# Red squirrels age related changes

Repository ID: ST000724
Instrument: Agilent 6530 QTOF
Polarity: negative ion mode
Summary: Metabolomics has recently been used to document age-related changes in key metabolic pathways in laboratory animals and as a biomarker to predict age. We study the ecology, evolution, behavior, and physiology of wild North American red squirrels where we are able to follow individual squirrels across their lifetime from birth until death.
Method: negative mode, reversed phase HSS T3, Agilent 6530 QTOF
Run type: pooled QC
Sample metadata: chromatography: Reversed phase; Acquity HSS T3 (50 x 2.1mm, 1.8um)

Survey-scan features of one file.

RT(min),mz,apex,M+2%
2.85,161.048,1.7e3,-
2.85,241.082,1.6e3,-
2.86,277.059,3.4e3,-
2.87,236.096,7.7e3,-
2.87,967.004,2.6e3,-
2.87,982.992,2.2e3,-
2.89,957.969,2.0e3,-
2.90,309.110,1.6e3,-
2.91,223.028,1.7e3,-
2.91,87.045,1.6e3,-
2.92,291.015,1.6e3,-
2.92,301.057,1.4e3,-
2.95,191.019,1.5e3,-
2.97,179.055,2.3e3,-
2.99,73.030,1.9e3,-
3.00,145.051,2.1e3,-
3.01,174.956,4.4e3,-
3.01,215.034,1.5e3,-
3.01,164.936,1.3e3,-
3.02,161.081,7.5e3,-
3.03,146.938,1.4e3,-
3.06,156.066,2.4e3,-
3.06,233.014,2.4e3,-
3.07,59.015,1.3e3,-
3.10,185.043,3.8e3,-
3.10,194.045,1.7e3,-
3.10,130.088,1.3e3,-
3.12,87.045,1.9e3,-
3.12,246.992,3.0e3,-
3.12,194.048,1.5e3,-
3.14,240.978,2.6e3,-
3.16,174.983,5.8e3,-
3.16,164.836,2.8e3,-
3.16,225.082,1.3e3,-
3.17,162.839,7.9e3,-
3.17,259.816,1.5e3,-
3.18,483.075,2.0e3,-
3.19,207.836,2.1e3,-
3.21,205.839,2.4e3,-
3.23,164.935,1.3e3,-
3.25,180.016,1.7e3,-
3.25,149.025,1.4e3,-
3.25,365.023,1.3e3,-
3.30,178.977,2.0e3,-
3.31,117.056,4.2e3,-
3.36,313.088,2.6e3,-
3.37,180.973,1.5e3,-
3.38,286.090,4.8e3,-
3.38,437.212,1.3e3,-
3.39,254.080,5.7e3,31
3.39,276.062,3.0e3,-
3.39,437.216,1.8e3,-
3.42,190.928,1.8e3,-
3.42,313.057,2.5e3,-
3.45,174.956,4.9e3,-
3.45,216.981,2.3e3,-
3.45,213.005,1.4e3,-
3.46,176.038,3.1e3,-
3.51,217.017,2.0e3,-
3.52,194.045,2.2e3,-
3.52,165.033,1.8e3,-
3.57,247.013,1.3e3,-
3.59,175.013,3.5e3,-
3.59,257.100,2.0e3,-
3.60,185.043,5.3e3,-
3.61,483.078,2.9e3,-
3.61,343.068,2.5e3,-
3.61,71.051,1.7e3,-
3.62,285.093,1.4e3,-
3.63,253.119,8.3e3,-
3.63,237.044,2.0e3,-
3.63,328.955,1.7e3,88
3.63,345.121,1.7e3,-
3.64,444.115,6.4e3,-
3.64,289.096,1.8e3,-
3.65,83.051,1.3e3,-
3.66,303.070,2.7e3,-
3.66,217.023,2.2e3,-
3.66,499.065,1.5e3,-
3.67,274.042,4.0e3,-
3.67,167.032,2.2e3,-
3.67,264.044,1.5e3,-
3.67,249.087,2.3e3,-
3.67,213.030,2.0e3,-
3.67,393.105,1.5e3,-
3.68,272.073,2.8e3,-
3.68,243.048,2.6e3,-
3.68,497.138,2.1e3,-
3.68,843.303,1.5e3,-
3.68,499.130,1.4e3,-
3.68,181.027,1.4e3,-
3.68,700.149,1.3e3,-
3.69,299.071,4.9e3,-
3.69,371.122,4.1e3,31
3.69,189.076,3.9e3,-
3.69,243.051,3.0e3,-
3.69,191.021,2.4e3,-
3.69,649.209,2.4e3,72
3.69,116.051,2.0e3,-
3.69,523.143,1.3e3,-
3.70,411.164,5.6e3,-
3.70,839.309,3.3e3,108
3.70,655.225,2.9e3,91
3.70,400.126,2.7e3,-
3.70,487.114,2.5e3,93
3.70,433.147,2.3e3,-
3.70,333.041,2.1e3,-
3.70,868.264,2.1e3,102
3.70,497.071,1.8e3,-
3.70,395.109,1.4e3,-
3.70,61.989,1.3e3,-
3.71,491.122,2.1e3,63
3.71,323.018,1.9e3,-
3.71,265.046,1.4e3,-
3.71,665.181,1.4e3,83
3.72,322.006,5.7e3,-
3.72,273.066,5.0e3,-
3.72,966.998,1.3e3,-
3.73,301.066,1.7e3,-
3.73,253.062,3.7e3,-
3.73,339.059,2.2e3,-
3.75,382.101,2.0e3,-
3.76,215.033,3.3e3,-
3.79,190.928,1.8e3,-
3.79,375.182,1.5e3,-
3.88,161.045,1.6e3,-
3.88,261.012,1.3e3,-
3.89,164.930,1.5e3,-
3.92,239.009,2.4e3,-
3.93,121.029,1.5e3,-
3.93,249.038,5.1e3,-
3.93,281.100,2.0e3,-
3.93,217.028,1.7e3,-
3.94,400.162,3.1e3,-
3.96,264.110,3.1e3,-
3.96,489.100,1.7e3,-
3.96,473.192,1.5e3,-
3.97,422.116,2.2e3,-
3.98,198.988,1.4e3,-
3.98,131.070,1.4e3,-
4.01,247.027,1.6e3,-
4.02,365.003,1.7e3,-
4.04,156.066,8.6e3,-
4.06,164.835,3.3e3,-
4.08,255.822,6.0e3,-
4.08,343.020,5.6e3,-
4.08,355.068,2.4e3,-
4.08,259.815,2.1e3,-
4.08,195.810,1.8e3,-
4.10,369.013,3.0e3,-
4.10,374.957,2.9e3,39
4.10,197.807,2.0e3,-
4.10,109.030,1.4e3,-
4.10,651.071,1.4e3,40
4.11,445.904,4.2e3,76
4.11,321.038,4.2e3,44
4.11,901.164,3.5e3,19
4.11,261.007,2.8e3,-
4.11,615.094,2.3e3,-
4.11,175.023,2.2e3,-
4.11,383.030,1.9e3,-
4.11,247.029,1.3e3,-
4.12,375.030,3.9e3,-
4.12,609.079,2.1e3,-
4.12,624.043,1.4e3,-
4.13,375.032,3.5e3,-
4.13,345.018,1.9e3,-
4.13,384.988,1.5e3,-
4.13,257.819,6.0e3,-
4.15,151.040,1.5e3,-
4.17,137.024,2.9e3,-
4.18,190.054,7.0e3,7
4.21,186.055,2.8e3,-
4.22,245.129,2.3e3,-
4.22,164.932,1.5e3,-
4.23,164.929,1.6e3,-
4.28,259.995,6.8e3,-
4.28,247.028,6.6e3,8
4.28,260.991,4.0e3,-
4.28,179.043,2.3e3,-
4.29,131.071,1.8e3,-
4.34,222.076,5.3e3,-
4.35,327.019,2.3e3,-
4.36,337.054,4.5e3,-
4.38,305.040,2.3e3,-
4.38,175.023,1.3e3,-
4.41,158.082,4.3e3,-
4.41,259.131,2.0e3,-
4.42,187.059,2.5e3,-
4.43,179.040,1.9e3,-
4.45,295.045,2.5e3,-
4.46,265.031,1.5e3,-
4.48,127.039,1.3e3,-
4.49,197.043,9.3e3,-
4.49,145.043,1.9e3,-
4.50,187.014,4.4e3,-
4.50,281.100,2.5e3,-
4.52,131.061,1.7e3,-
4.53,189.011,1.7e3,-
4.63,153.019,2.7e3,-
